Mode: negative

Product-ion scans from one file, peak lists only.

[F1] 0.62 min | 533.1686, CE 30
# m/z|rel_int
96.862|8.08
191.053|100.00

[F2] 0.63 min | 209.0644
# m/z|rel_int
149.042|49.90
209.064|100.00

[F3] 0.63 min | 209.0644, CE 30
# m/z|rel_int
57.033|21.18
59.012|17.70
71.012|14.43
83.012|5.35
84.019|4.25
85.027|94.78
87.006|32.06
89.022|7.23
96.860|4.30
111.006|9.43
129.016|49.17
133.011|5.74
141.017|5.51
142.996|4.17
159.027|13.43
191.017|6.01
209.064|100.00

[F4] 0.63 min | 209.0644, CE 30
# m/z|rel_int
57.032|30.49
85.027|100.00
129.016|58.98
209.064|82.52

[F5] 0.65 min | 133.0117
# m/z|rel_int
129.016|0.57
133.012|100.00

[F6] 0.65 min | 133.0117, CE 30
# m/z|rel_int
71.012|64.84
72.991|10.18
89.022|5.47
115.001|100.00
133.011|16.77

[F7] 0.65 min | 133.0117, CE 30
# m/z|rel_int
71.011|75.44
72.991|7.32
89.022|7.55
96.862|5.43
115.001|100.00
133.011|21.26

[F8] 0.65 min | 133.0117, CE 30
# m/z|rel_int
71.011|65.92
72.991|11.27
115.001|100.00
133.011|18.27

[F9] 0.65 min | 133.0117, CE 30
# m/z|rel_int
71.011|67.92
115.001|100.00
133.011|20.43

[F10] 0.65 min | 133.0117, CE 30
# m/z|rel_int
71.011|87.35
115.001|100.00
133.011|20.95

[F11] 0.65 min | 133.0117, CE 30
# m/z|rel_int
71.011|70.26
72.991|12.08
115.001|100.00
133.012|16.08

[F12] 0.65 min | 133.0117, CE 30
# m/z|rel_int
71.012|84.38
96.861|21.33
115.001|100.00
133.012|17.03

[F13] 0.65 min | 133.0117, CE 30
# m/z|rel_int
71.012|81.25
115.001|100.00
133.012|16.83

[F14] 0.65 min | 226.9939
# m/z|rel_int
226.994|100.00

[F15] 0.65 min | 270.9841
# m/z|rel_int
133.012|100.00
134.014|2.70
142.996|3.60
173.006|4.02

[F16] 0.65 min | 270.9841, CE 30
# m/z|rel_int
78.957|16.93
96.967|100.00
135.027|17.03
142.996|63.38
173.006|20.53

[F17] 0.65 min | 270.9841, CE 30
# m/z|rel_int
96.861|27.51
96.967|100.00
142.996|65.97
173.006|23.19

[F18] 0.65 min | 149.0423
# m/z|rel_int
149.042|100.00

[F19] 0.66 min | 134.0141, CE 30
# m/z|rel_int
71.012|18.44
72.015|45.87
72.991|5.87
73.099|3.44
73.994|4.32
90.025|5.22
96.859|6.15
116.004|100.00
134.015|21.09

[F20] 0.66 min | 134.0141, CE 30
# m/z|rel_int
71.012|18.87
72.015|47.34
73.994|6.18
90.025|6.16
96.863|6.06
116.004|100.00
134.015|21.47

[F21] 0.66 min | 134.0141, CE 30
# m/z|rel_int
72.015|53.66
116.004|100.00

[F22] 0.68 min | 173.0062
# m/z|rel_int
133.012|100.00
134.014|2.70
142.996|3.60
173.006|4.02

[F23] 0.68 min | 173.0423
# m/z|rel_int
133.012|100.00
134.014|2.70
173.042|4.87

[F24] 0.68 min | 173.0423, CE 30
# m/z|rel_int
55.017|6.68
57.033|4.79
71.012|72.66
73.027|20.75
83.012|6.77
83.048|9.94
85.027|31.05
93.032|42.92
99.006|48.36
99.043|6.46
111.006|20.58
111.043|20.74
112.985|56.74
124.985|19.17
129.016|6.32
137.022|10.92
142.996|100.00
155.032|7.69
173.041|9.60

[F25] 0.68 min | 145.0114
# m/z|rel_int
145.011|100.00

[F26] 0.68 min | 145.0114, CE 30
# m/z|rel_int
57.033|28.88
73.027|22.61
96.860|21.00
101.022|100.00

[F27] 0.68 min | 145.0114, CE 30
# m/z|rel_int
96.858|26.73
101.022|100.00
115.918|42.19

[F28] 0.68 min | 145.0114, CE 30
# m/z|rel_int
96.861|30.22
101.022|100.00

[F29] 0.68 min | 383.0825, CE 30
# m/z|rel_int
72.570|2.43
72.574|2.68
85.027|2.57
96.861|6.10
191.053|100.00

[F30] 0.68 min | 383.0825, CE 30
# m/z|rel_int
96.862|3.57
191.053|100.00

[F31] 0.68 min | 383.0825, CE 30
# m/z|rel_int
96.862|11.25
191.053|100.00

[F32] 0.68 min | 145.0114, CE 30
# m/z|rel_int
96.859|54.59
115.918|100.00

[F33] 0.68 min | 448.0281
# m/z|rel_int
139.000|5.92
142.996|89.55
143.999|3.99
173.006|100.00
174.008|4.48
219.012|39.89
389.988|33.20
390.989|6.20
448.029|32.91

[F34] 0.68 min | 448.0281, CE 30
# m/z|rel_int
448.030|100.00

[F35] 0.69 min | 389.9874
# m/z|rel_int
331.948|59.96
332.949|11.19
335.943|4.93
389.988|100.00

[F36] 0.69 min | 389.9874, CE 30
# m/z|rel_int
99.923|100.00
389.987|75.20

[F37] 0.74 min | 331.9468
# m/z|rel_int
331.948|100.00

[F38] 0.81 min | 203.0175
# m/z|rel_int
191.019|100.00
192.020|4.76
203.018|41.75

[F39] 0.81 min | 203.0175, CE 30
# m/z|rel_int
57.033|2.01
69.032|59.08
71.012|31.01
72.991|4.65
75.006|2.67
79.017|3.87
85.027|7.84
87.006|9.01
95.011|3.46
96.860|4.50
97.027|70.46
111.006|3.14
113.021|2.65
115.001|8.61
123.006|2.75
129.016|4.30
141.016|20.29
159.026|2.04
203.017|100.00

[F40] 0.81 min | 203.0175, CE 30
# m/z|rel_int
69.032|53.81
71.011|31.40
72.991|5.28
79.016|4.02
85.027|8.41
87.006|12.59
95.011|5.12
97.027|69.78
111.006|3.06
113.021|3.03
115.001|8.91
129.017|4.43
141.017|21.58
203.017|100.00

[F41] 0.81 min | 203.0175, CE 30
# m/z|rel_int
69.032|51.71
71.011|26.34
79.017|3.38
85.027|8.28
87.006|8.60
95.011|4.14
97.027|69.87
115.001|6.25
129.016|4.06
135.027|3.57
141.017|18.99
203.017|100.00

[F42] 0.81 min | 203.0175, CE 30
# m/z|rel_int
69.032|45.58
71.011|34.47
72.991|4.28
85.027|5.82
87.006|9.27
95.011|3.68
97.027|67.19
115.000|8.72
141.016|19.43
203.017|100.00

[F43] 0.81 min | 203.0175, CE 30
# m/z|rel_int
69.032|82.57
71.012|28.49
87.006|20.29
96.858|35.77
97.027|74.02
141.016|17.41
203.017|100.00

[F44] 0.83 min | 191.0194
# m/z|rel_int
191.019|100.00

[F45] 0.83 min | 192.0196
# m/z|rel_int
191.019|100.00
192.020|4.76

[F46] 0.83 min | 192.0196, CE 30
# m/z|rel_int
85.027|16.01
86.030|23.94
87.006|22.19
88.010|20.57
96.861|4.44
111.006|20.41
112.009|100.00
128.040|4.75
130.020|4.52
192.022|11.94

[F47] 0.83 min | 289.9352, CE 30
# m/z|rel_int
103.918|100.00
161.960|63.77

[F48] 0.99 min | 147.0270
# m/z|rel_int
143.032|6.06
147.027|100.00

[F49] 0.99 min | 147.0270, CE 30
# m/z|rel_int
71.011|71.58
102.946|51.56
115.001|100.00

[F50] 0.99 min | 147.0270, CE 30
# m/z|rel_int
71.012|63.48
115.000|100.00

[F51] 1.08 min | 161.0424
# m/z|rel_int
161.043|100.00

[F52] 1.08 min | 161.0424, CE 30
# m/z|rel_int
57.033|61.04
59.012|26.78
71.012|20.37
73.027|24.41
85.027|9.00
96.859|9.07
99.042|100.00
101.022|70.95
104.984|16.81
132.978|39.06
161.043|23.74

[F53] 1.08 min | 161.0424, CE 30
# m/z|rel_int
57.033|11.71
59.012|18.20
71.011|28.61
73.027|35.74
85.027|13.87
99.042|41.28
101.022|100.00
104.983|20.68
132.978|56.88

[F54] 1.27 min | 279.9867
# m/z|rel_int
279.987|100.00

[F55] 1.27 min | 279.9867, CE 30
# m/z|rel_int
72.557|43.97
96.862|100.00

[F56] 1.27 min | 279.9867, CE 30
# m/z|rel_int
103.917|100.00
279.983|98.68

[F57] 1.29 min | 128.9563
# m/z|rel_int
128.956|100.00

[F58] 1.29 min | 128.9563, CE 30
# m/z|rel_int
73.135|60.94
96.860|100.00

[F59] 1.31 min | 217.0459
# m/z|rel_int
217.046|100.00

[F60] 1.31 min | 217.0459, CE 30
# m/z|rel_int
181.070|100.00

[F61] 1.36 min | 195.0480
# m/z|rel_int
191.054|100.00
192.056|5.18
195.048|2.15

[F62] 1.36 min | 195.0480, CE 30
# m/z|rel_int
75.006|78.56
96.857|25.95
96.967|21.83
129.016|52.20
130.990|21.58
159.027|22.60
195.048|100.00

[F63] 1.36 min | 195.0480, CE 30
# m/z|rel_int
59.012|22.57
75.006|83.89
96.967|40.21
129.016|60.11
130.990|40.09
159.027|27.66
195.048|100.00
